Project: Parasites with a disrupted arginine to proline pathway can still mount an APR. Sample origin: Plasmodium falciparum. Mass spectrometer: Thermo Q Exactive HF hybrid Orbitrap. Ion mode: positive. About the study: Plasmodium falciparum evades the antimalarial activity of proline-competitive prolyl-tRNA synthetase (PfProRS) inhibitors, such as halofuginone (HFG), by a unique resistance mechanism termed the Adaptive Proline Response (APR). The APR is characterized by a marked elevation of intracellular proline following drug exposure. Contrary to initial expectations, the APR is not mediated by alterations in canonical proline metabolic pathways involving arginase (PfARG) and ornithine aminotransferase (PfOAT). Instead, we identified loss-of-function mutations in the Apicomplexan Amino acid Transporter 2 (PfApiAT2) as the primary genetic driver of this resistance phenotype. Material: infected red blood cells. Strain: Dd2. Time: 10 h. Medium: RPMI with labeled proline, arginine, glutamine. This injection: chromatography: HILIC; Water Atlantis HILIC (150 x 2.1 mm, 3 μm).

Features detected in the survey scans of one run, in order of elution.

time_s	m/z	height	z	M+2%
90	125.090	1.5e6	-	-
90	153.077	7.1e5	-	-
90	128.143	5.4e5	-	-
90	74.096	2.9e6	-	-
91	141.000	4.1e5	-	-
91	250.987	1.4e6	-	-
91	158.027	1.2e6	-	-
92	74.096	2.8e6	-	-
93	100.075	3.4e6	-	-
93	74.096	2.8e6	-	-
93	196.169	3.9e6	-	-
93	153.077	7.2e5	-	-
94	195.087	2.1e6	1	1
94	158.027	1.2e6	-	-
94	216.085	6.9e5	-	-
94	118.065	5.4e5	-	-
94	100.075	3.5e6	1	-
94	128.143	4.9e5	-	-
94	194.154	4.2e5	-	-
94	74.096	2.8e6	1	-
94	118.065	4.5e5	-	-
95	100.075	3.3e6	-	-
95	153.077	7.3e5	-	-
95	158.027	1.1e6	-	-
96	100.075	3.2e6	-	-
96	196.169	3.7e6	-	-
96	195.087	2.0e6	-	-
96	153.077	6.7e5	-	-
97	158.027	1.1e6	-	-
97	102.128	3.7e6	-	-
97	141.000	4.0e5	-	-
98	694.611	6.6e5	1	12
98	74.096	2.0e6	-	-
99	186.221	9.8e5	-	-
99	153.077	5.8e5	-	-
100	102.128	3.1e6	-	-
101	196.169	3.7e6	-	-
101	532.439	9.6e5	1	5
101	186.221	9.2e5	-	-
101	684.201	7.0e5	1	36
101	515.412	4.6e5	1	5
101	610.182	1.0e6	-	-
102	125.090	1.4e6	-	-
102	663.452	1.2e6	1	10
102	536.165	9.6e5	1	21
102	611.183	4.8e5	-	-
102	195.088	1.5e6	-	-
102	100.075	2.8e6	-	-
102	102.128	2.6e6	-	-
102	149.023	1.2e6	-	-
102	186.221	9.2e5	-	-
103	637.304	3.1e6	-	-
103	382.342	2.1e6	1	3
103	634.648	1.9e6	1	9
103	391.283	1.7e6	1	4
103	195.088	1.5e6	-	-
103	447.346	1.3e6	1	5
103	172.115	1.3e6	-	-
103	398.337	1.3e6	1	-
103	371.315	8.9e5	1	-
103	419.315	5.0e5	1	-
104	125.090	1.4e6	-	-
104	682.361	1.3e6	1	-
104	463.331	6.3e5	-	-
104	409.182	1.0e6	1	17
105	479.372	8.1e5	1	-
105	125.090	1.5e6	-	-
105	363.252	7.4e5	-	-
106	171.138	1.4e6	1	-
106	638.307	1.1e6	-	-
106	403.232	9.4e5	1	-
106	421.284	6.9e5	1	-
106	429.372	6.3e5	-	-
106	397.305	5.0e5	-	-
106	403.304	4.9e5	1	-
106	149.023	2.3e6	1	-
106	172.115	1.8e6	1	5
106	463.377	8.3e5	1	-
106	74.096	1.1e6	-	-
107	361.221	1.0e6	-	-
107	334.310	4.8e5	-	-
108	251.046	7.1e5	1	-
108	425.304	6.5e5	-	-
108	116.053	4.4e5	-	-
108	149.023	2.5e6	-	-
108	163.075	1.8e6	1	-
108	279.158	9.9e5	1	-
108	343.153	6.5e5	1	-
108	313.143	5.6e5	1	-
108	621.309	4.3e5	-	-
108	205.086	4.2e5	-	-
108	327.077	5.9e5	1	-
108	713.654	4.5e5	1	-
109	307.226	4.0e5	1	-
109	512.300	1.4e6	1	6
109	250.987	1.3e6	-	-
109	546.284	9.3e5	1	8
109	336.325	8.1e5	1	-
109	325.236	5.2e5	1	-
109	149.059	4.4e5	-	-
109	683.606	4.3e5	1	-
110	447.382	3.5e6	1	-
110	687.629	1.1e6	1	-
110	730.680	7.3e5	1	15
110	707.604	6.8e5	1	-
110	95.085	4.7e5	-	-
110	92.336	7.3e5	-	-
110	658.595	7.2e5	1	-
110	385.345	2.4e6	1	4
110	135.117	9.2e5	-	-
111	98.984	7.6e5	-	-
111	161.132	1.8e6	1	-
111	109.101	8.5e5	-	-
111	285.257	4.4e5	-	-
112	92.336	2.2e6	-	-
112	92.337	2.0e6	-	-
112	397.382	1.9e6	1	-
112	657.591	1.6e6	-	-
112	383.366	1.6e6	-	-
112	243.210	1.5e6	1	-
112	175.148	1.4e6	1	-
112	91.054	1.1e6	1	-
112	121.101	9.8e5	1	-
112	367.335	9.6e5	1	62
112	119.086	8.1e5	-	-
112	203.179	7.6e5	1	-
112	370.340	6.6e5	-	-
112	92.587	6.5e5	-	-
112	92.588	6.0e5	-	-
112	107.085	5.2e5	1	-
112	233.226	5.1e5	1	-
112	229.195	5.0e5	1	-
112	205.195	5.0e5	1	-
112	217.195	4.7e5	-	-
112	123.117	4.6e5	-	-
112	259.241	4.2e5	1	-
112	273.257	4.0e5	1	-
112	147.117	1.8e6	1	-
112	135.117	1.6e6	1	-
112	95.085	1.2e6	-	-
112	265.003	1.0e6	-	-
112	118.065	8.2e5	1	-
112	395.366	8.1e5	1	-
112	81.070	7.9e5	-	-
112	257.226	7.6e5	1	-
112	105.070	7.1e5	1	-
112	219.210	6.9e5	1	-
112	189.164	6.5e5	1	-
112	399.325	6.3e5	1	-
112	182.962	6.2e5	-	-
112	133.101	5.8e5	1	-
112	93.070	5.1e5	-	-
112	381.350	5.0e5	-	-
112	376.258	4.0e5	1	-
112	149.132	7.9e5	1	-
112	313.288	4.5e5	1	-
112	250.987	3.0e6	1	-
112	409.330	1.1e6	1	-
112	135.080	8.6e5	-	-
112	393.285	8.3e5	1	-
112	109.101	7.7e5	1	-
112	421.316	6.1e5	1	-
112	272.969	4.8e5	-	-
112	384.369	4.5e5	1	-
113	223.988	1.9e6	-	-
113	98.984	8.0e5	-	-
113	462.201	4.7e5	1	-
113	277.127	6.9e5	-	-
113	381.314	8.9e5	1	-
113	676.659	5.0e5	1	-
114	135.080	9.8e5	-	-
114	674.643	9.5e5	1	-
114	724.602	8.5e5	-	-
115	723.599	1.9e6	-	-
115	746.675	1.5e6	1	13
115	77.956	1.2e6	-	-
115	634.612	1.2e6	-	-
115	77.957	7.6e5	-	-
115	72.068	6.4e5	-	-
115	672.628	6.3e5	1	-
115	78.067	5.5e5	-	-
115	71.844	5.2e5	-	-
115	670.610	5.1e5	1	-
115	329.149	4.7e5	1	-
115	614.549	4.5e5	1	-
115	98.984	1.4e6	-	-
115	616.601	5.2e5	1	-
115	626.585	5.0e5	1	-
115	72.068	4.6e5	-	-
115	155.046	4.2e5	-	-
116	602.586	2.2e6	1	-
116	644.596	1.2e6	1	-
116	211.109	9.2e5	1	-
116	635.615	5.4e5	1	-
117	618.580	7.1e5	1	-
117	432.191	9.5e5	1	-
117	417.335	9.0e5	1	-
117	592.565	6.5e5	1	-
117	182.154	5.3e5	1	-
117	668.594	4.7e5	-	-
